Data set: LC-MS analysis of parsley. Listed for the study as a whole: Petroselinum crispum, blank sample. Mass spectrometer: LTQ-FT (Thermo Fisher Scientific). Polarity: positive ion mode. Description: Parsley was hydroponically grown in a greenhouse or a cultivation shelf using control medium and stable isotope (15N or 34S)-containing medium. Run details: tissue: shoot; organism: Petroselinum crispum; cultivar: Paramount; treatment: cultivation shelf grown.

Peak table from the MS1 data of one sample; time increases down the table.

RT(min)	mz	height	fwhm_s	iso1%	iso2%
47.80	147.9689	2.3e4	16	-	-
47.80	217.6130	2.3e4	19	-	-
47.80	651.3894	1.8e4	26	-	-
47.83	130.0747	1.3e5	21	-	-
47.83	434.6583	1.2e5	22	-	-
47.83	260.5914	1.2e5	22	-	-
47.83	1297.3379	1.2e5	22	-	-
47.83	118.8377	1.1e5	22	-	-
47.83	1305.3514	1.1e5	24	74	-
47.83	434.1017	1.1e5	9	-	-
47.83	260.4705	1.1e5	9	-	-
47.83	108.5015	8.7e4	7	-	-
47.83	118.7376	8.5e4	10	-	-
47.83	1298.3229	8.1e4	22	-	-
47.83	260.6311	8.0e4	22	-	-
47.83	118.9713	8.0e4	6	-	-
47.83	186.8953	7.5e4	6	-	-
47.83	439.1976	4.8e4	21	-	-
47.83	210.6297	4.1e4	8	-	-
47.83	127.8934	3.8e4	8	-	-
47.83	130.3167	3.7e4	11	-	-
47.83	127.9320	3.5e4	8	-	-
47.83	145.2667	3.3e4	21	-	-
47.83	187.3920	3.1e4	21	-	-
47.83	162.5438	2.7e4	14	-	-
47.83	100.5927	2.5e4	21	-	-
47.87	713.1436	1.3e5	8	-	-
47.87	210.7347	1.3e5	8	-	-
47.87	223.7708	1.2e5	8	-	-
47.87	128.0095	1.2e5	8	-	-
47.87	118.8043	1.1e5	20	-	-
47.87	223.6523	1.1e5	9	-	-
47.87	127.9708	1.1e5	9	-	-
47.87	211.0500	9.0e4	8	-	-
47.87	716.7676	8.9e4	8	-	-
47.87	714.1260	7.7e4	8	-	-
47.87	162.7309	7.3e4	24	-	-
47.87	596.5442	6.5e4	8	-	-
47.87	128.0482	5.4e4	8	-	-
47.87	132.6223	3.5e4	9	-	-
47.87	311.7921	2.0e4	12	-	-
47.90	646.2158	5.6e4	23	-	-
47.90	656.1698	5.3e4	20	-	-
47.90	1303.1938	2.1e4	9	-	-
47.93	1301.2116	4.3e4	18	-	-
47.93	661.3289	3.9e4	16	-	-
47.93	402.1789	1.7e4	8	-	-
47.96	652.2040	2.2e4	12	-	-
47.96	657.2088	2.0e4	12	-	-
48.00	641.3049	4.4e4	12	-	-
48.00	434.2054	3.6e4	25	-	-
48.00	462.2374	3.3e4	14	21	-
48.00	581.5393	2.6e4	31	-	-
48.00	613.8460	2.4e4	10	-	-
48.00	526.1550	2.2e4	14	-	-
48.00	552.4633	2.2e4	12	-	-
48.00	690.5739	2.0e4	10	-	-
48.00	480.4038	1.8e4	12	-	-
48.07	598.2096	7.2e4	33	-	-
48.07	656.1445	2.1e4	6	-	-
48.10	535.1135	3.5e4	12	27	-
48.10	746.1114	1.7e4	16	-	-
48.10	557.1559	1.6e4	16	-	-
48.16	652.1451	7.5e4	11	-	-
48.16	642.2261	7.2e4	13	37	-
48.16	332.9183	2.2e4	19	-	-
48.23	399.1682	4.0e4	19	21	-
48.23	417.1790	2.7e4	17	17	-
48.23	599.2138	2.0e4	36	-	-
48.23	526.1619	1.8e4	21	-	-
48.23	480.4077	1.5e4	57	-	-
48.26	318.5113	1.7e4	21	-	-
48.26	776.1231	1.7e4	24	41	-
48.29	301.0725	3.3e4	13	-	-
48.29	291.1357	1.7e4	23	-	-
48.32	463.1279	3.5e4	15	17	-
48.38	502.2696	2.2e4	18	-	-
48.38	599.2003	2.1e4	9	-	-
48.41	1362.2674	1.6e4	46	-	-
48.47	612.2508	8.1e4	28	31	-
48.50	464.2531	2.9e4	17	26	-
48.50	670.6627	2.2e4	7	-	-
48.53	1361.2235	3.1e4	48	-	-
48.53	677.7436	2.5e4	24	28	-
48.53	581.5313	2.4e4	27	-	-
48.53	552.4588	2.3e4	27	-	-
48.53	681.0490	2.0e4	22	44	-
48.53	1381.0797	1.6e4	16	-	-
48.53	480.4007	1.5e4	20	-	-
48.56	301.0725	7.6e4	24	18	-
48.56	451.1251	6.3e4	20	22	-
48.56	684.6225	2.7e4	26	-	-
48.56	613.8417	2.5e4	22	-	-
48.56	690.5693	2.2e4	18	-	-
48.56	1361.2696	2.1e4	40	-	-
48.59	675.8751	9.9e4	11	-	-
48.59	686.5387	9.1e4	13	10	-
48.59	136.2375	7.9e4	24	-	-
48.59	549.1295	6.9e4	15	29	-
48.59	680.1633	6.8e4	18	-	-
48.59	680.9529	6.2e4	22	34	-
48.59	340.8407	5.9e4	20	-	-
48.59	681.3774	5.8e4	20	30	-
48.59	1364.3720	4.3e4	28	26	-
48.59	686.5193	4.1e4	17	-	-
48.59	675.8975	4.0e4	15	33	-
48.59	460.1857	3.6e4	18	19	-
48.59	675.8524	3.5e4	11	-	-
48.59	686.5623	3.2e4	13	60	-
48.59	679.1639	2.6e4	20	-	-
48.59	676.8645	2.4e4	11	-	-
48.59	682.2182	2.2e4	20	-	-
48.59	692.0434	1.9e4	11	-	-
48.59	670.6238	1.7e4	11	-	-
48.59	446.1489	1.6e4	18	-	-
48.59	678.1676	1.5e4	16	-	-
48.62	670.6678	3.7e4	8	-	-
48.62	670.6885	3.6e4	11	-	-
48.62	670.6453	3.5e4	9	-	-
48.62	691.9752	3.5e4	9	-	-
48.62	691.9976	3.5e4	9	-	-
48.62	692.0216	3.5e4	8	-	-
48.62	681.2426	3.2e4	26	32	-
48.62	681.2482	3.0e4	28	24	-
48.62	681.2592	2.8e4	28	28	-
48.62	681.2536	2.6e4	32	30	-
48.62	681.2706	2.5e4	32	25	-
48.62	681.2648	2.4e4	28	33	-
48.62	581.5509	2.3e4	11	-	-
48.62	375.1101	2.1e4	17	-	-
48.62	681.2763	2.1e4	17	26	-
48.62	526.1693	2.0e4	13	-	-
48.62	690.5839	2.0e4	47	-	-
48.62	681.3156	1.8e4	26	25	-
48.62	136.4386	1.8e4	28	-	-
48.62	480.4164	1.6e4	24	-	-
48.65	613.8642	2.4e4	21	-	-
48.65	552.4769	2.0e4	13	-	-
48.65	682.2089	2.0e4	33	42	-
48.65	681.3440	1.6e4	22	-	-
48.69	551.1452	1.0e5	22	19	-
48.69	523.3532	6.8e4	11	18	-
48.69	479.1077	4.8e4	15	18	-
48.69	490.1967	3.8e4	20	-	-
48.69	857.2857	2.2e4	13	34	-
48.69	879.2682	2.2e4	17	-	-
48.69	289.1088	1.7e4	9	-	-
48.69	249.0619	1.6e4	21	-	-
48.69	524.0903	1.6e4	31	-	-
48.69	686.5771	1.5e4	8	-	-
48.72	677.2022	9.5e4	11	34	15
48.72	659.1909	4.9e4	13	31	-
48.72	613.8529	2.5e4	21	-	-
48.72	247.0978	2.3e4	21	-	-
48.72	895.2412	2.2e4	19	34	-
48.72	681.0280	2.1e4	26	64	-
48.72	538.1458	1.9e4	11	-	-
48.72	641.1790	1.6e4	11	-	-
48.72	920.3396	1.5e4	13	99	-
48.75	340.1229	3.7e4	17	-	-
48.75	677.4448	2.4e4	19	-	-
48.75	552.4639	2.2e4	29	-	-
48.75	679.3386	2.1e4	17	43	-
48.75	679.3485	1.9e4	15	36	-
48.75	681.4378	1.9e4	19	-	-
48.75	1362.2245	1.8e4	48	-	-
48.75	502.2447	1.5e4	45	-	-
48.78	647.2781	3.3e4	13	33	-
48.78	706.2666	2.7e4	15	100	-
48.78	681.4348	1.7e4	21	-	-
48.81	717.2617	1.3e5	15	26	3
48.81	701.2885	7.5e4	17	43	-
48.81	522.2287	4.8e4	15	-	-
48.81	710.3483	2.9e4	17	-	-
48.81	135.8644	2.6e4	11	-	-
48.81	679.0891	2.1e4	15	29	-
48.81	679.5112	2.0e4	15	46	-
48.84	695.3008	4.3e4	16	34	-
48.84	680.3248	3.1e4	17	-	-
48.84	1364.3514	2.5e4	13	-	-
48.84	526.1507	1.8e4	13	-	-
48.88	642.1995	6.7e4	14	30	-
48.88	651.1371	5.9e4	59	30	-
48.88	642.1793	2.6e4	20	32	-
48.93	642.2401	2.1e4	15	30	-
48.93	581.5216	1.9e4	9	-	-
48.93	690.5526	1.6e4	9	-	-
48.96	1331.3382	3.2e4	18	54	-
48.96	642.2415	2.0e4	14	31	-
48.96	521.3363	1.6e4	14	-	-
48.99	823.2378	9.8e4	13	29	-
48.99	651.1422	3.1e4	50	60	-
48.99	651.1776	1.5e4	14	-	-
49.02	1417.3392	3.1e4	16	48	26
49.05	464.2519	4.4e4	16	16	-
49.09	693.2819	4.6e4	21	25	-
49.09	1165.3038	2.0e4	16	27	-
49.12	515.1729	1.6e4	25	24	-
49.16	791.0822	1.7e4	17	30	-
49.16	513.1637	1.5e4	21	-	-
